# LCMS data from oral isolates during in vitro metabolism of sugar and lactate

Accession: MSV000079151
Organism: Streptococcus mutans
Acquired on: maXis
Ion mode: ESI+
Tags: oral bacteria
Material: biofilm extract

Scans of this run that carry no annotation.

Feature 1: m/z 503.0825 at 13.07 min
peak 174.1112 / 5,
peak 173.1180 / 8,
peak 172.1159 / 100,
peak 116.0523 / 25

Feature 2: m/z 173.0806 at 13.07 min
peak 173.0795 / 100,
peak 160.0995 / 9,
peak 156.0799 / 5,
peak 135.1033 / 18,
peak 130.9602 / 6,
peak 116.0490 / 4

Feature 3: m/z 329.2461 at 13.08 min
peak 329.2425 / 100,
peak 327.4026 / 7,
peak 327.2206 / 16,
peak 327.1794 / 7,
peak 311.2967 / 6,
peak 291.1859 / 6,
peak 288.1679 / 8,
peak 286.2758 / 18,
peak 271.1498 / 8,
peak 261.1278 / 9,
peak 217.1055 / 7,
peak 191.1747 / 6,
peak 177.0489 / 6,
peak 167.9973 / 6,
peak 146.0836 / 5,
peak 145.1158 / 8,
peak 123.1103 / 10,
peak 109.0881 / 7

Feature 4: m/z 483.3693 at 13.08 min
peak 483.3662 / 100,
peak 481.5577 / 28,
peak 481.4647 / 12,
peak 481.3760 / 22,
peak 481.2206 / 8,
peak 480.5498 / 28,
peak 480.4518 / 19,
peak 480.3560 / 13,
peak 441.3088 / 9,
peak 393.3504 / 10,
peak 308.7212 / 11,
peak 283.2198 / 8,
peak 236.0612 / 9,
peak 216.9238 / 10,
peak 172.1118 / 8,
peak 137.0721 / 8,
peak 129.9850 / 9,
peak 116.0661 / 9

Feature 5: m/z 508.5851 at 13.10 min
peak 508.5794 / 100,
peak 506.3766 / 6,
peak 506.2617 / 7,
peak 506.2258 / 10,
peak 506.0870 / 5,
peak 505.4717 / 9,
peak 505.3513 / 6,
peak 466.3372 / 7,
peak 408.2550 / 6,
peak 286.9395 / 6,
peak 283.3236 / 5,
peak 282.2827 / 7,
peak 247.9207 / 5,
peak 218.9245 / 5,
peak 200.0450 / 6,
peak 175.1263 / 7,
peak 173.1181 / 9,
peak 172.1169 / 20

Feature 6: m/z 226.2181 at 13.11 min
peak 226.2181 / 100,
peak 196.1097 / 10,
peak 169.9556 / 10,
peak 167.1420 / 11,
peak 165.1616 / 11,
peak 160.9810 / 11,
peak 158.9673 / 8,
peak 137.9636 / 11,
peak 128.9501 / 12,
peak 109.0964 / 7

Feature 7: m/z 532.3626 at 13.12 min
peak 532.3555 / 100,
peak 530.4757 / 17,
peak 507.9360 / 9,
peak 493.3482 / 9,
peak 491.2840 / 8,
peak 465.1993 / 7,
peak 463.3425 / 8,
peak 459.3884 / 7,
peak 394.8876 / 8,
peak 329.2347 / 7,
peak 328.8954 / 7,
peak 295.0875 / 7,
peak 268.2608 / 8,
peak 255.9313 / 9,
peak 244.9747 / 8,
peak 228.9575 / 8,
peak 158.9624 / 7,
peak 129.9896 / 9

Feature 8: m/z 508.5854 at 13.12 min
peak 508.5786 / 100,
peak 506.5694 / 5,
peak 506.4677 / 13,
peak 506.0667 / 5,
peak 505.4580 / 6,
peak 499.8700 / 7,
peak 492.4404 / 5,
peak 373.2166 / 6,
peak 370.9402 / 6,
peak 359.1983 / 5,
peak 351.3062 / 5,
peak 256.2965 / 9,
peak 255.2473 / 6,
peak 247.1193 / 5,
peak 226.9563 / 5,
peak 184.1117 / 5,
peak 162.1372 / 5,
peak 135.0040 / 6

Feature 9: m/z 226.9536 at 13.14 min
peak 225.1702 / 40,
peak 211.1130 / 52,
peak 198.1274 / 50,
peak 184.2046 / 53,
peak 170.1584 / 54,
peak 170.0572 / 37,
peak 158.9603 / 70,
peak 140.9486 / 54,
peak 132.9471 / 56,
peak 130.9491 / 23,
peak 116.0514 / 48,
peak 114.9520 / 33,
peak 114.0384 / 52,
peak 111.1181 / 100,
peak 100.9582 / 54,
peak 98.9645 / 40,
peak 90.9719 / 38

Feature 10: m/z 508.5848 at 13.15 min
peak 508.5816 / 100,
peak 506.5768 / 4,
peak 506.4682 / 13,
peak 505.0543 / 5,
peak 452.5175 / 5,
peak 441.3263 / 4,
peak 437.2552 / 4,
peak 314.2361 / 6,
peak 311.9167 / 5,
peak 307.2654 / 4,
peak 282.2799 / 5,
peak 270.3199 / 4,
peak 256.3009 / 4,
peak 242.2942 / 4,
peak 173.1255 / 4,
peak 172.1150 / 4,
peak 157.1012 / 4,
peak 136.1210 / 5

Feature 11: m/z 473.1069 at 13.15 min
peak 473.1024 / 34,
peak 471.4758 / 11,
peak 471.2438 / 16,
peak 471.1053 / 100,
peak 470.3957 / 14,
peak 301.2080 / 7,
peak 288.0302 / 8,
peak 270.9803 / 10,
peak 200.9514 / 18,
peak 184.0687 / 10,
peak 172.1156 / 39,
peak 158.9601 / 8,
peak 135.1128 / 7,
peak 135.0053 / 7,
peak 128.1438 / 8,
peak 118.0495 / 9,
peak 117.0504 / 8,
peak 116.0528 / 21

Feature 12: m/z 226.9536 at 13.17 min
peak 215.7971 / 57,
peak 211.0870 / 77,
peak 209.1052 / 56,
peak 193.0536 / 66,
peak 182.0868 / 100,
peak 158.9651 / 84,
peak 154.1592 / 64,
peak 143.9604 / 41,
peak 142.1537 / 98,
peak 134.0946 / 62,
peak 132.9654 / 85,
peak 128.1110 / 98,
peak 118.9702 / 74,
peak 117.9586 / 54

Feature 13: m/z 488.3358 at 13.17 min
peak 488.3322 / 100,
peak 486.5018 / 17,
peak 486.4053 / 17,
peak 456.3143 / 13,
peak 449.3335 / 10,
peak 447.3588 / 14,
peak 442.3679 / 11,
peak 390.1683 / 10,
peak 353.0545 / 11,
peak 352.8900 / 13,
peak 352.7928 / 14,
peak 336.9243 / 11,
peak 296.1178 / 13,
peak 283.8838 / 10,
peak 226.9506 / 17,
peak 217.1030 / 12,
peak 216.9257 / 20,
peak 62.9821 / 14

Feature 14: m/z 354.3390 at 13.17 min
peak 354.3372 / 100,
peak 352.2659 / 11,
peak 352.1897 / 10,
peak 338.3503 / 9,
peak 336.3363 / 10,
peak 336.1647 / 10,
peak 336.1392 / 9,
peak 333.3065 / 8,
peak 331.2952 / 20,
peak 319.3012 / 8,
peak 312.3264 / 9,
peak 311.1989 / 9,
peak 284.9914 / 8,
peak 264.2668 / 11,
peak 257.2290 / 12,
peak 226.9566 / 12,
peak 158.9651 / 9,
peak 118.0797 / 12

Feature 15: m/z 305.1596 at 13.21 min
peak 305.1565 / 100,
peak 303.1866 / 2,
peak 303.1583 / 3,
peak 303.1324 / 3,
peak 302.6809 / 2,
peak 285.0348 / 3,
peak 278.1453 / 4,
peak 258.8528 / 2,
peak 150.1308 / 3

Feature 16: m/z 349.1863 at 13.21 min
peak 349.1833 / 100,
peak 347.2151 / 4,
peak 347.1631 / 6,
peak 336.7303 / 5,
peak 333.2698 / 3,
peak 320.1265 / 3,
peak 303.2316 / 5,
peak 236.9092 / 4,
peak 216.9210 / 5,
peak 208.8835 / 4,
peak 164.1402 / 5,
peak 132.9905 / 4

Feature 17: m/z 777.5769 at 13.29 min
peak 777.5709 / 100,
peak 775.6489 / 21,
peak 774.5887 / 16,
peak 731.5696 / 10,
peak 568.4510 / 11,
peak 489.8729 / 8,
peak 488.8823 / 9,
peak 475.3725 / 15,
peak 441.2986 / 8,
peak 439.8757 / 10,
peak 351.0784 / 11,
peak 313.3012 / 9,
peak 226.9529 / 16,
peak 184.0748 / 10,
peak 174.9551 / 10,
peak 146.9845 / 10,
peak 125.0010 / 10,
peak 117.0566 / 9

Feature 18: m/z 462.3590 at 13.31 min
peak 360.3114 / 38,
peak 355.2971 / 44,
peak 346.3362 / 38,
peak 312.2734 / 43,
peak 294.2195 / 38,
peak 270.9781 / 50,
peak 226.9471 / 100,
peak 225.1697 / 35,
peak 200.9520 / 41,
peak 200.1208 / 50,
peak 190.0453 / 37,
peak 172.1184 / 42,
peak 166.0784 / 48,
peak 163.1471 / 43,
peak 158.9672 / 46,
peak 150.1281 / 47,
peak 141.0427 / 37,
peak 135.0015 / 34

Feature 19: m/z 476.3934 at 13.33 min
peak 476.3881 / 100,
peak 474.4865 / 27,
peak 474.4130 / 35,
peak 474.1024 / 29,
peak 473.4986 / 23,
peak 468.3334 / 24,
peak 459.3412 / 29,
peak 444.2234 / 26,
peak 415.2858 / 28,
peak 326.8879 / 29,
peak 310.3112 / 24,
peak 283.2867 / 23,
peak 272.8566 / 27,
peak 270.9734 / 31,
peak 200.9512 / 23,
peak 172.1107 / 26,
peak 138.9119 / 25,
peak 135.0015 / 61

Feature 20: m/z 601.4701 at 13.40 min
peak 601.4639 / 100,
peak 599.6496 / 3,
peak 599.5172 / 5,
peak 599.4760 / 6,
peak 598.4888 / 4,
peak 598.4470 / 4,
peak 560.4910 / 4,
peak 445.3062 / 3,
peak 443.1331 / 3,
peak 440.2475 / 4,
peak 437.8289 / 4,
peak 396.2370 / 3,
peak 313.6714 / 4,
peak 312.2981 / 3,
peak 226.9499 / 4,
peak 161.0214 / 3,
peak 147.1173 / 3,
peak 116.0533 / 4

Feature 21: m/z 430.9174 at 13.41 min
peak 429.3100 / 9,
peak 429.2946 / 9,
peak 429.2767 / 9,
peak 393.2833 / 9,
peak 361.8016 / 11,
peak 325.2958 / 12,
peak 311.3037 / 13,
peak 276.1076 / 9,
peak 272.1569 / 14,
peak 265.1891 / 12,
peak 238.2526 / 11,
peak 226.9528 / 100,
peak 173.1331 / 10,
peak 167.9895 / 9,
peak 166.9773 / 10,
peak 158.9648 / 16,
peak 130.1507 / 11,
peak 90.9831 / 11

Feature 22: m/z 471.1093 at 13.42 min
peak 471.1034 / 100,
peak 469.4757 / 8,
peak 469.3883 / 14,
peak 468.5467 / 6,
peak 468.5101 / 6,
peak 441.3172 / 8,
peak 432.9579 / 6,
peak 354.0081 / 6,
peak 270.0793 / 6,
peak 227.1991 / 6,
peak 217.1877 / 6,
peak 200.9537 / 27,
peak 174.1075 / 6,
peak 173.1188 / 6,
peak 172.1155 / 35,
peak 167.9947 / 7,
peak 158.9598 / 6,
peak 116.0522 / 31

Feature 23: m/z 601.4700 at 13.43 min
peak 601.4624 / 100,
peak 599.5571 / 13,
peak 599.4830 / 14,
peak 598.5422 / 12,
peak 598.4536 / 8,
peak 593.9505 / 8,
peak 561.4694 / 7,
peak 560.5549 / 8,
peak 524.2816 / 8,
peak 396.9069 / 9,
peak 362.9230 / 9,
peak 270.9803 / 8,
peak 226.9469 / 9,
peak 201.1640 / 7,
peak 173.0764 / 14,
peak 157.1334 / 9,
peak 151.1346 / 8,
peak 150.1263 / 22

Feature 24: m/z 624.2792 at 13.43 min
peak 622.0283 / 100,
peak 621.6188 / 8,
peak 621.4125 / 5,
peak 558.0139 / 5,
peak 541.0336 / 6,
peak 540.0033 / 13,
peak 475.9881 / 10,
peak 455.9841 / 7,
peak 415.9735 / 6,
peak 413.9774 / 5,
peak 393.9665 / 7,
peak 333.0044 / 7,
peak 331.9551 / 7,
peak 311.9480 / 6,
peak 289.9421 / 5,
peak 216.9218 / 7,
peak 204.9727 / 6,
peak 150.1289 / 9

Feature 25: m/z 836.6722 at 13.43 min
peak 776.6047 / 6,
peak 702.8591 / 6,
peak 685.4288 / 4,
peak 656.5879 / 4,
peak 654.6064 / 6,
peak 653.6077 / 11,
peak 652.6031 / 12,
peak 612.6031 / 5,
peak 495.5674 / 5,
peak 226.9503 / 5,
peak 216.9307 / 4,
peak 184.0755 / 4,
peak 175.1217 / 5,
peak 174.0806 / 11,
peak 173.0781 / 100,
peak 150.1268 / 7,
peak 146.9808 / 8,
peak 135.0048 / 5

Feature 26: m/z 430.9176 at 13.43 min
peak 429.3106 / 33,
peak 429.1812 / 12,
peak 392.3998 / 10,
peak 372.2367 / 11,
peak 361.3286 / 11,
peak 302.1615 / 13,
peak 241.2015 / 10,
peak 226.9507 / 100,
peak 199.9943 / 10,
peak 188.1435 / 10,
peak 184.8884 / 11,
peak 184.0711 / 23,
peak 179.9871 / 10,
peak 167.9921 / 15,
peak 159.0326 / 16,
peak 158.9629 / 42,
peak 150.1380 / 15,
peak 148.0336 / 12

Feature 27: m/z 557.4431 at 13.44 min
peak 557.4378 / 100,
peak 541.0921 / 4,
peak 516.4185 / 4,
peak 494.9250 / 4,
peak 489.4149 / 4,
peak 353.9218 / 4,
peak 301.9925 / 4,
peak 282.2789 / 7,
peak 257.2828 / 4,
peak 226.9531 / 7,
peak 218.9303 / 4,
peak 207.1123 / 4,
peak 200.9492 / 4,
peak 191.1444 / 4,
peak 191.1251 / 5,
peak 174.1138 / 4,
peak 172.1198 / 4,
peak 150.1292 / 5

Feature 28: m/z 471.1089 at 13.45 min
peak 471.1030 / 100,
peak 469.4589 / 7,
peak 469.3829 / 58,
peak 468.4565 / 14,
peak 432.3332 / 8,
peak 429.3104 / 8,
peak 336.9344 / 9,
peak 290.1103 / 6,
peak 288.0293 / 6,
peak 283.2632 / 7,
peak 270.9771 / 13,
peak 217.1025 / 16,
peak 200.9525 / 10,
peak 197.9730 / 10,
peak 173.1164 / 9,
peak 172.1145 / 43,
peak 135.0038 / 7,
peak 116.0507 / 16

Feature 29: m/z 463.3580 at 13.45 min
peak 463.3525 / 100,
peak 461.3802 / 14,
peak 461.3367 / 50,
peak 460.7924 / 8,
peak 460.3848 / 23,
peak 460.2884 / 8,
peak 442.9573 / 8,
peak 393.2003 / 10,
peak 392.3168 / 9,
peak 365.7415 / 8,
peak 346.2067 / 8,
peak 256.2081 / 9,
peak 243.9445 / 8,
peak 226.9441 / 9,
peak 187.1483 / 10,
peak 135.0047 / 19,
peak 129.9804 / 11,
peak 124.9966 / 8

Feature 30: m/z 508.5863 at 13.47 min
peak 508.5807 / 100,
peak 506.4706 / 7,
peak 505.8493 / 3,
peak 505.4492 / 4,
peak 505.3799 / 3,
peak 492.5479 / 6,
peak 487.1323 / 3,
peak 467.3344 / 4,
peak 464.5034 / 3,
peak 464.3448 / 3,
peak 438.2367 / 3,
peak 344.2135 / 4,
peak 318.1350 / 3,
peak 298.3438 / 3,
peak 270.3086 / 3,
peak 256.2749 / 3,
peak 254.2859 / 3,
peak 240.2729 / 3

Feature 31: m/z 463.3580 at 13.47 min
peak 463.3530 / 100,
peak 461.3371 / 46,
peak 461.2821 / 5,
peak 417.1369 / 6,
peak 377.1943 / 8,
peak 326.8960 / 6,
peak 270.9833 / 8,
peak 268.2930 / 6,
peak 258.1836 / 5,
peak 237.1049 / 6,
peak 235.0347 / 6,
peak 226.9410 / 7,
peak 206.0995 / 13,
peak 200.0195 / 7,
peak 192.1361 / 8,
peak 182.0111 / 6,
peak 175.1077 / 6,
peak 158.9672 / 6

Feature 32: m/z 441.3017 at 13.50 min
peak 441.2965 / 100,
peak 439.3564 / 20,
peak 439.2858 / 9,
peak 439.1621 / 9,
peak 421.3463 / 12,
peak 403.2973 / 9,
peak 378.3045 / 11,
peak 364.2699 / 7,
peak 306.8844 / 7,
peak 286.0163 / 9,
peak 270.2034 / 7,
peak 265.9673 / 7,
peak 243.9382 / 9,
peak 229.1891 / 9,
peak 224.0303 / 8,
peak 173.1277 / 9,
peak 135.0084 / 8,
peak 130.9965 / 7

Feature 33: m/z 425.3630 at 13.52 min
peak 425.3606 / 100,
peak 423.3179 / 7,
peak 422.3194 / 6,
peak 398.9910 / 8,
peak 381.2251 / 10,
peak 381.1591 / 9,
peak 367.3036 / 6,
peak 358.9492 / 8,
peak 357.0062 / 10,
peak 308.8401 / 8,
peak 270.9794 / 7,
peak 236.0704 / 7,
peak 226.9502 / 6,
peak 225.8841 / 8,
peak 218.9182 / 8,
peak 190.8996 / 11,
peak 158.0853 / 9,
peak 109.1047 / 6

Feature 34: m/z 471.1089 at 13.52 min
peak 471.1052 / 100,
peak 469.4679 / 8,
peak 469.3874 / 56,
peak 441.2920 / 6,
peak 430.3157 / 6,
peak 429.3127 / 6,
peak 400.0850 / 6,
peak 336.9253 / 12,
peak 334.8445 / 6,
peak 288.0260 / 6,
peak 286.0346 / 7,
peak 270.9761 / 7,
peak 200.9518 / 7,
peak 174.1112 / 11,
peak 172.1150 / 36,
peak 118.0514 / 7,
peak 117.0394 / 7,
peak 116.0526 / 19

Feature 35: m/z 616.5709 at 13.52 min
peak 616.5654 / 100,
peak 614.5552 / 20,
peak 613.4356 / 12,
peak 613.3450 / 9,
peak 591.8859 / 9,
peak 576.3073 / 8,
peak 557.1579 / 8,
peak 540.3379 / 9,
peak 484.9477 / 12,
peak 477.9260 / 8,
peak 463.3464 / 10,
peak 354.1803 / 10,
peak 352.8856 / 10,
peak 218.9156 / 8,
peak 206.8947 / 10,
peak 173.0813 / 13,
peak 151.1248 / 9,
peak 150.1293 / 30

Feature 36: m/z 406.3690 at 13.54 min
peak 406.3660 / 100,
peak 399.3373 / 5,
peak 365.3309 / 5,
peak 364.9126 / 6,
peak 363.3062 / 4,
peak 345.1599 / 4,
peak 317.3196 / 5,
peak 309.2497 / 4,
peak 271.2418 / 4,
peak 269.8865 / 5,
peak 264.2693 / 19,
peak 213.1679 / 6,
peak 209.0647 / 4,
peak 184.0766 / 13,
peak 172.1160 / 6,
peak 149.0184 / 5,
peak 135.1173 / 4,
peak 135.0062 / 4

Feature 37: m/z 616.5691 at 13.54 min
peak 616.5660 / 100,
peak 614.5581 / 26,
peak 614.4655 / 29,
peak 613.9095 / 14,
peak 613.4722 / 14,
peak 546.7460 / 15,
peak 541.5604 / 15,
peak 499.3759 / 16,
peak 410.7764 / 15,
peak 291.2099 / 15,
peak 218.9276 / 14,
peak 173.0804 / 15,
peak 167.9948 / 14,
peak 151.1347 / 20,
peak 150.1226 / 23,
peak 135.0071 / 17,
peak 134.0990 / 14,
peak 107.0936 / 14

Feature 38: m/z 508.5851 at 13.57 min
peak 508.5799 / 100,
peak 506.5663 / 5,
peak 506.4763 / 4,
peak 505.8101 / 4,
peak 482.4054 / 3,
peak 478.0398 / 3,
peak 465.3661 / 5,
peak 464.3523 / 6,
peak 442.3016 / 5,
peak 441.2982 / 12,
peak 437.9668 / 3,
peak 371.8647 / 4,
peak 283.2628 / 3,
peak 278.1156 / 3,
peak 256.2953 / 6,
peak 254.2862 / 4,
peak 150.1260 / 3,
peak 111.0090 / 4

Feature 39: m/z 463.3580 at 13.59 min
peak 463.3558 / 100,
peak 461.4062 / 4,
peak 461.3366 / 13,
peak 460.3903 / 5,
peak 442.8155 / 4,
peak 393.2086 / 7,
peak 297.2990 / 4,
peak 296.2910 / 6,
peak 293.1762 / 4,
peak 275.1667 / 4,
peak 265.0986 / 4,
peak 243.9355 / 3,
peak 226.9504 / 5,
peak 191.0016 / 5,
peak 167.0315 / 3,
peak 149.0233 / 5,
peak 132.9882 / 4,
peak 95.0831 / 4

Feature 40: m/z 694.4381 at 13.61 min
peak 692.7015 / 14,
peak 690.6947 / 11,
peak 463.2908 / 9,
peak 431.0633 / 9,
peak 427.1427 / 9,
peak 426.1338 / 17,
peak 425.1416 / 24,
peak 424.1393 / 100,
peak 362.9268 / 11,
peak 333.2477 / 11,
peak 311.3000 / 15,
peak 268.2736 / 12,
peak 226.9472 / 9,
peak 218.9186 / 9,
peak 217.1060 / 9,
peak 215.1540 / 10,
peak 151.1248 / 9,
peak 150.1266 / 28

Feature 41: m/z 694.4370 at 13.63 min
peak 694.4402 / 55,
peak 692.7053 / 10,
peak 692.5139 / 10,
peak 692.4561 / 12,
peak 691.4915 / 14,
peak 653.6041 / 11,
peak 471.2322 / 8,
peak 425.1447 / 19,
peak 424.1370 / 100,
peak 400.7780 / 10,
peak 396.1500 / 11,
peak 336.9346 / 8,
peak 294.9438 / 12,
peak 238.1205 / 8,
peak 152.1295 / 8,
peak 150.1287 / 9,
peak 149.0014 / 8,
peak 136.1138 / 14

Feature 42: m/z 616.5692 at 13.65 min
peak 616.5624 / 100,
peak 614.6262 / 5,
peak 614.5607 / 14,
peak 613.4837 / 5,
peak 574.5048 / 5,
peak 559.4057 / 5,
peak 526.3615 / 4,
peak 410.8608 / 4,
peak 318.1566 / 4,
peak 292.9272 / 4,
peak 267.2088 / 4,
peak 258.2606 / 4,
peak 226.9483 / 4,
peak 188.9359 / 4,
peak 175.0965 / 4,
peak 151.1284 / 6,
peak 150.1280 / 13,
peak 136.1098 / 7

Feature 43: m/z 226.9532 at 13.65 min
peak 211.1242 / 75,
peak 208.1648 / 57,
peak 197.1171 / 74,
peak 185.1017 / 70,
peak 184.2068 / 86,
peak 184.1061 / 57,
peak 183.1003 / 90,
peak 163.9668 / 61,
peak 163.9387 / 100,
peak 158.9728 / 72,
peak 156.0699 / 93,
peak 144.0629 / 61,
peak 142.1203 / 75,
peak 142.0871 / 71,
peak 140.9956 / 62,
peak 128.1424 / 78,
peak 126.9668 / 67,
peak 101.0820 / 100

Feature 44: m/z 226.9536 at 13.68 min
peak 198.1047 / 27,
peak 185.2095 / 22,
peak 185.1039 / 28,
peak 184.9902 / 33,
peak 184.2044 / 50,
peak 167.1446 / 23,
peak 158.9634 / 100,
peak 143.9602 / 28,
peak 143.0780 / 25,
peak 142.1179 / 26,
peak 140.9909 / 31,
peak 116.9490 / 23,
peak 101.0941 / 26

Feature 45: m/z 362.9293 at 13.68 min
peak 361.1530 / 11,
peak 360.3308 / 19,
peak 360.2437 / 13,
peak 360.1701 / 14,
peak 347.1110 / 13,
peak 306.1390 / 12,
peak 295.0088 / 15,
peak 285.2833 / 10,
peak 285.1623 / 12,
peak 285.0682 / 10,
peak 284.2923 / 100,
peak 282.8253 / 13,
peak 243.0999 / 12,
peak 226.9813 / 15,
peak 226.9530 / 72,
peak 212.1984 / 16,
peak 158.9616 / 70,
peak 105.0337 / 18

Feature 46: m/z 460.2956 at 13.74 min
peak 458.4675 / 45,
peak 457.2965 / 56,
peak 445.3489 / 59,
peak 438.3377 / 55,
peak 417.3171 / 54,
peak 413.3542 / 43,
peak 393.2170 / 49,
peak 330.1818 / 56,
peak 324.0162 / 57,
peak 304.9706 / 56,
peak 265.9647 / 45,
peak 255.9252 / 42,
peak 226.9476 / 53,
peak 172.1188 / 100,
peak 167.9960 / 44,
peak 158.9650 / 95,
peak 150.1260 / 47,
peak 129.9874 / 58

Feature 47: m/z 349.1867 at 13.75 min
peak 349.1835 / 100,
peak 347.2411 / 3,
peak 347.1484 / 3,
peak 333.1416 / 3,
peak 189.1523 / 3,
peak 173.0835 / 3,
peak 167.9923 / 4,
peak 158.9675 / 2,
peak 150.1235 / 4,
peak 136.1093 / 4

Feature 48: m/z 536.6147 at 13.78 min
peak 536.6078 / 100,
peak 534.3903 / 29,
peak 534.3518 / 14,
peak 533.4769 / 17,
peak 533.3918 / 13,
peak 533.3279 / 15,
peak 530.6216 / 16,
peak 499.4142 / 13,
peak 467.3698 / 14,
peak 358.1470 / 12,
peak 320.8606 / 25,
peak 284.3231 / 12,
peak 283.0962 / 13,
peak 280.2896 / 13,
peak 244.9717 / 13,
peak 221.9682 / 12,
peak 221.2306 / 12,
peak 134.9994 / 15

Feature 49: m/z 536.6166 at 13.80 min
peak 536.6100 / 100,
peak 534.4996 / 13,
peak 534.3960 / 8,
peak 533.3467 / 9,
peak 533.3279 / 8,
peak 520.5795 / 8,
peak 492.3745 / 8,
peak 477.3744 / 9,
peak 466.5312 / 10,
peak 324.2777 / 9,
peak 282.3333 / 9,
peak 282.2807 / 23,
peak 248.0997 / 8,
peak 230.9828 / 9,
peak 214.2533 / 8,
peak 195.1135 / 11,
peak 185.0798 / 8,
peak 150.1291 / 16

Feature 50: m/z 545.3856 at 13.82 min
peak 545.3821 / 100,
peak 541.3573 / 7,
peak 516.6956 / 6,
peak 508.5535 / 6,
peak 503.5019 / 8,
peak 503.3428 / 7,
peak 441.2916 / 6,
peak 270.9767 / 6,
peak 264.2765 / 6,
peak 260.2511 / 6,
peak 226.9536 / 14,
peak 163.1501 / 6,
peak 155.1541 / 6,
peak 151.1297 / 8,
peak 150.1259 / 18,
peak 140.1464 / 6,
peak 135.0088 / 7,
peak 129.9852 / 6

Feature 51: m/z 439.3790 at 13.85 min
peak 439.3769 / 100,
peak 437.3564 / 11,
peak 437.2336 / 11,
peak 436.9764 / 4,
peak 434.4175 / 4,
peak 400.3565 / 4,
peak 372.1643 / 4,
peak 313.2315 / 6,
peak 258.2707 / 4,
peak 246.1132 / 4,
peak 242.0061 / 4,
peak 230.2534 / 5,
peak 217.1059 / 4,
peak 212.2388 / 4,
peak 211.1448 / 4,
peak 198.2199 / 4,
peak 151.1324 / 5,
peak 132.1017 / 3

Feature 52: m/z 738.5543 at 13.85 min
peak 738.5485 / 100,
peak 736.5191 / 13,
peak 736.4979 / 9,
peak 736.4809 / 10,
peak 671.6147 / 14,
peak 517.1932 / 10,
peak 511.3262 / 9,
peak 465.3200 / 10,
peak 451.2905 / 10,
peak 395.2005 / 9,
peak 376.0802 / 12,
peak 191.1145 / 12,
peak 186.0830 / 9,
peak 184.0759 / 15,
peak 173.0792 / 38,
peak 151.1250 / 9,
peak 150.1287 / 45,
peak 136.1092 / 17

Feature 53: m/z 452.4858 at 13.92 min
peak 452.4825 / 100,
peak 450.4638 / 8,
peak 450.4225 / 11,
peak 449.3518 / 11,
peak 409.3408 / 9,
peak 350.9447 / 9,
peak 333.2809 / 9,
peak 281.8954 / 8,
peak 280.3004 / 9,
peak 257.2673 / 11,
peak 229.2288 / 10,
peak 228.2308 / 23,
peak 216.9153 / 11,
peak 179.0700 / 8,
peak 172.1762 / 9,
peak 124.0219 / 10,
peak 114.0532 / 9,
peak 114.0362 / 9

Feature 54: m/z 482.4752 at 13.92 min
peak 480.5470 / 100,
peak 480.4514 / 37,
peak 480.3582 / 67,
peak 441.2952 / 71,
peak 425.3396 / 40,
peak 419.3886 / 51,
peak 313.3194 / 57,
peak 312.3101 / 59,
peak 311.3158 / 76,
peak 310.3102 / 68,
peak 283.2704 / 41,
peak 246.2568 / 37,
peak 244.2590 / 38,
peak 242.2441 / 91,
peak 241.2351 / 73,
peak 240.2344 / 93,
peak 169.1008 / 36,
peak 158.9675 / 36

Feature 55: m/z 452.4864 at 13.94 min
peak 452.4828 / 100,
peak 450.4131 / 16,
peak 450.3345 / 11,
peak 424.3693 / 7,
peak 413.2731 / 6,
peak 409.3672 / 6,
peak 340.3509 / 8,
peak 318.0186 / 6,
peak 309.1798 / 6,
peak 283.2636 / 5,
peak 257.2809 / 9,
peak 256.2634 / 12,
peak 240.1828 / 7,
peak 229.2367 / 15,
peak 228.2309 / 6,
peak 216.9152 / 7,
peak 201.1473 / 7,
peak 100.0742 / 6

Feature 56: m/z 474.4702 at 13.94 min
peak 474.4709 / 67,
peak 472.7416 / 12,
peak 472.4853 / 17,
peak 472.4632 / 11,
peak 472.3978 / 14,
peak 472.0959 / 11,
peak 433.3416 / 12,
peak 311.3096 / 37,
peak 310.3848 / 11,
peak 310.3093 / 100,
peak 270.9771 / 27,
peak 225.2477 / 12,
peak 210.8903 / 11,
peak 176.1446 / 11,
peak 172.1161 / 16,
peak 152.0708 / 11,
peak 132.9883 / 14,
peak 116.0513 / 19

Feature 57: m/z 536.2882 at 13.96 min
peak 536.2811 / 100,
peak 534.5469 / 5,
peak 534.4452 / 10,
peak 533.4821 / 6,
peak 490.2892 / 6,
peak 298.3510 / 6,
peak 284.3329 / 11,
peak 270.2756 / 6,
peak 268.2867 / 5,
peak 243.9415 / 5,
peak 243.0751 / 6,
peak 230.1183 / 6,
peak 180.1313 / 7,
peak 167.0134 / 5,
peak 157.1489 / 6,
peak 150.1252 / 12,
peak 147.1150 / 5,
peak 116.0512 / 7

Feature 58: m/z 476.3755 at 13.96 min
peak 476.3686 / 100,
peak 474.4633 / 73,
peak 474.4293 / 14,
peak 474.4128 / 28,
peak 474.3065 / 13,
peak 433.3472 / 11,
peak 311.3089 / 27,
peak 310.3086 / 67,
peak 270.9803 / 32,
peak 260.1158 / 13,
peak 226.9563 / 11,
peak 217.1056 / 13,
peak 192.9233 / 13,
peak 172.1199 / 17,
peak 167.9939 / 16,
peak 163.1447 / 11,
peak 135.1103 / 13,
peak 135.0042 / 11

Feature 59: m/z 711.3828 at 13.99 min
peak 709.7364 / 13,
peak 709.6285 / 14,
peak 709.6129 / 19,
peak 709.5325 / 12,
peak 673.5424 / 13,
peak 670.5948 / 14,
peak 646.5508 / 16,
peak 644.5923 / 18,
peak 605.4420 / 12,
peak 479.4281 / 12,
peak 478.8531 / 12,
peak 397.3310 / 12,
peak 217.1044 / 19,
peak 189.1356 / 12,
peak 173.0780 / 14,
peak 150.1269 / 100,
peak 136.1114 / 13,
peak 118.0470 / 13

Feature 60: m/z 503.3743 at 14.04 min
peak 503.3786 / 61,
peak 501.5107 / 19,
peak 501.4291 / 29,
peak 501.3443 / 39,
peak 501.2980 / 22,
peak 500.5198 / 24,
peak 470.3755 / 17,
peak 464.3618 / 23,
peak 463.3507 / 100,
peak 462.3410 / 23,
peak 461.3913 / 33,
peak 461.3401 / 40,
peak 457.2796 / 19,
peak 358.3062 / 20,
peak 323.0602 / 21,
peak 318.0090 / 20,
peak 297.2145 / 19,
peak 125.0635 / 17

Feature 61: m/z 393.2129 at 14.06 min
peak 393.2089 / 100,
peak 391.2106 / 8,
peak 391.1901 / 8,
peak 367.4106 / 9,
peak 354.0942 / 10,
peak 347.0887 / 10,
peak 337.1684 / 10,
peak 325.0770 / 7,
peak 310.3213 / 9,
peak 265.9643 / 9,
peak 264.2825 / 12,
peak 256.9159 / 8,
peak 253.1814 / 12,
peak 226.9502 / 8,
peak 224.1437 / 9,
peak 202.0230 / 14,
peak 189.0098 / 11,
peak 129.9827 / 11

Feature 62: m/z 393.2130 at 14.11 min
peak 393.2083 / 100,
peak 391.3990 / 6,
peak 391.2415 / 8,
peak 391.1982 / 7,
peak 391.1155 / 8,
peak 355.1885 / 7,
peak 351.2947 / 7,
peak 326.9490 / 7,
peak 267.1892 / 7,
peak 265.9642 / 8,
peak 238.1512 / 8,
peak 226.9442 / 12,
peak 217.0996 / 7,
peak 178.9073 / 7,
peak 166.0682 / 6,
peak 158.9622 / 19,
peak 135.0015 / 7,
peak 129.9850 / 8

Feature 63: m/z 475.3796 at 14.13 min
peak 475.3765 / 100,
peak 473.4055 / 18,
peak 473.1012 / 46,
peak 472.4803 / 24,
peak 472.4544 / 13,
peak 472.4024 / 15,
peak 472.3607 / 12,
peak 452.3603 / 14,
peak 432.3496 / 15,
peak 310.3100 / 17,
peak 284.2961 / 12,
peak 270.9737 / 33,
peak 217.0939 / 12,
peak 200.9531 / 21,
peak 135.0045 / 24,
peak 132.0878 / 17,
peak 118.0471 / 12,
peak 113.0987 / 12

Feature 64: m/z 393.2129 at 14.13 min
peak 393.2092 / 100,
peak 391.2103 / 5,
peak 257.9410 / 8,
peak 255.9313 / 4,
peak 246.1254 / 5,
peak 241.0934 / 6,
peak 226.9513 / 6,
peak 187.9389 / 4,
peak 184.0793 / 7,
peak 150.1259 / 8

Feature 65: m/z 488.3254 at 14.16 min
peak 486.5005 / 71,
peak 485.5181 / 49,
peak 473.0055 / 44,
peak 459.3672 / 47,
peak 448.2428 / 45,
peak 447.3651 / 50,
peak 446.3536 / 44,
peak 445.3398 / 84,
peak 355.3539 / 54,
peak 314.9983 / 46,
peak 287.2297 / 48,
peak 265.9678 / 44,
peak 232.1699 / 53,
peak 226.9504 / 77,
peak 216.9238 / 100,
peak 172.1162 / 97,
peak 158.9624 / 53,
peak 116.0523 / 44

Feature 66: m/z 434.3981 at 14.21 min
peak 434.3943 / 100,
peak 432.3708 / 20,
peak 391.3724 / 22,
peak 390.3931 / 11,
peak 369.3744 / 13,
peak 286.0439 / 13,
peak 265.9699 / 20,
peak 252.1410 / 12,
peak 238.0502 / 11,
peak 226.9546 / 11,
peak 220.1396 / 12,
peak 184.8910 / 13,
peak 175.0396 / 16,
peak 169.9974 / 11,
peak 168.1033 / 15,
peak 167.9912 / 33,
peak 151.1299 / 11,
peak 91.0554 / 11

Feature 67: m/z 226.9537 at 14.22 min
peak 225.1942 / 63,
peak 225.1386 / 76,
peak 224.2604 / 40,
peak 210.1195 / 35,
peak 197.1091 / 48,
peak 184.2047 / 100,
peak 184.1038 / 59,
peak 182.0841 / 56,
peak 170.0862 / 50,
peak 167.1397 / 45,
peak 167.0651 / 44,
peak 158.9641 / 62,
peak 142.1609 / 46,
peak 139.9886 / 57,
peak 133.0894 / 48,
peak 97.9377 / 22,
peak 90.9776 / 96

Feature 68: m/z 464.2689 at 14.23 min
peak 464.2655 / 13,
peak 462.3921 / 31,
peak 461.3914 / 6,
peak 403.3368 / 6,
peak 368.3885 / 6,
peak 286.2360 / 6,
peak 256.2661 / 5,
peak 240.2325 / 9,
peak 240.0535 / 6,
peak 214.2563 / 6,
peak 212.1988 / 6,
peak 200.9500 / 7,
peak 197.9706 / 7,
peak 169.9933 / 12,
peak 168.9932 / 11,
peak 167.9937 / 100,
peak 158.9653 / 7,
peak 135.0119 / 6

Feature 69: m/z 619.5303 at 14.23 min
peak 619.5219 / 49,
peak 617.5687 / 35,
peak 617.4980 / 26,
peak 617.4523 / 15,
peak 616.5633 / 100,
peak 616.4949 / 23,
peak 559.0256 / 15,
peak 558.0229 / 16,
peak 540.0065 / 17,
peak 528.3781 / 14,
peak 477.9915 / 18,
peak 455.9921 / 23,
peak 415.9741 / 10,
peak 395.9725 / 11,
peak 312.3259 / 26,
peak 311.3184 / 11,
peak 186.9664 / 10,
peak 150.1262 / 24

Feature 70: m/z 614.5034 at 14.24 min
peak 614.4999 / 71,
peak 612.6404 / 6,
peak 612.5408 / 5,
peak 612.4512 / 6,
peak 611.5410 / 6,
peak 596.4865 / 5,
peak 575.5161 / 7,
peak 572.4581 / 6,
peak 343.0305 / 4,
peak 338.9696 / 4,
peak 314.3358 / 8,
peak 313.3299 / 37,
peak 312.3262 / 100,
peak 310.3031 / 5,
peak 270.9853 / 5,
peak 217.1080 / 9,
peak 150.1267 / 10,
peak 103.0992 / 4

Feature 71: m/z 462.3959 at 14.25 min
peak 462.3944 / 100,
peak 460.3933 / 15,
peak 460.3495 / 8,
peak 443.3106 / 8,
peak 433.2240 / 9,
peak 422.3614 / 8,
peak 421.3422 / 15,
peak 267.2746 / 9,
peak 260.9505 / 8,
peak 256.9580 / 11,
peak 242.2789 / 10,
peak 240.2310 / 23,
peak 226.9491 / 17,
peak 212.2018 / 9,
peak 169.9924 / 8,
peak 167.9924 / 49,
peak 158.9653 / 9,
peak 124.0331 / 8

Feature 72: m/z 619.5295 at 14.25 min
peak 619.5359 / 50,
peak 617.5671 / 73,
peak 617.4991 / 42,
peak 617.4294 / 28,
peak 616.5658 / 100,
peak 616.5153 / 44,
peak 581.4736 / 21,
peak 558.0074 / 28,
peak 540.0078 / 47,
peak 393.9670 / 31,
peak 312.3244 / 58,
peak 311.2921 / 24,
peak 290.9259 / 38,
peak 285.9466 / 20,
peak 207.9501 / 20,
peak 191.9630 / 20,
peak 150.1288 / 41,
peak 126.0024 / 19

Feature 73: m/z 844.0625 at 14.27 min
peak 844.0585 / 100,
peak 841.6942 / 24,
peak 841.5870 / 23,
peak 840.6344 / 16,
peak 774.5529 / 16,
peak 430.9151 / 16,
peak 423.2694 / 14,
peak 336.9164 / 15,
peak 318.2919 / 19,
peak 315.0197 / 14,
peak 252.1473 / 14,
peak 245.1867 / 14,
peak 226.9475 / 39,
peak 217.0984 / 26,
peak 200.9611 / 17,
peak 174.0852 / 15,
peak 167.0882 / 15,
peak 150.1280 / 43

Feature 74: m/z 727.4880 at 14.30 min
peak 727.4771 / 49,
peak 725.5942 / 23,
peak 724.5684 / 17,
peak 686.4346 / 28,
peak 685.6277 / 12,
peak 685.4409 / 34,
peak 594.5037 / 12,
peak 589.5533 / 22,
peak 487.3482 / 12,
peak 308.2215 / 12,
peak 301.0763 / 11,
peak 298.9804 / 12,
peak 243.1713 / 11,
peak 217.1144 / 15,
peak 173.0808 / 12,
peak 172.1120 / 11,
peak 151.1322 / 21,
peak 150.1265 / 100
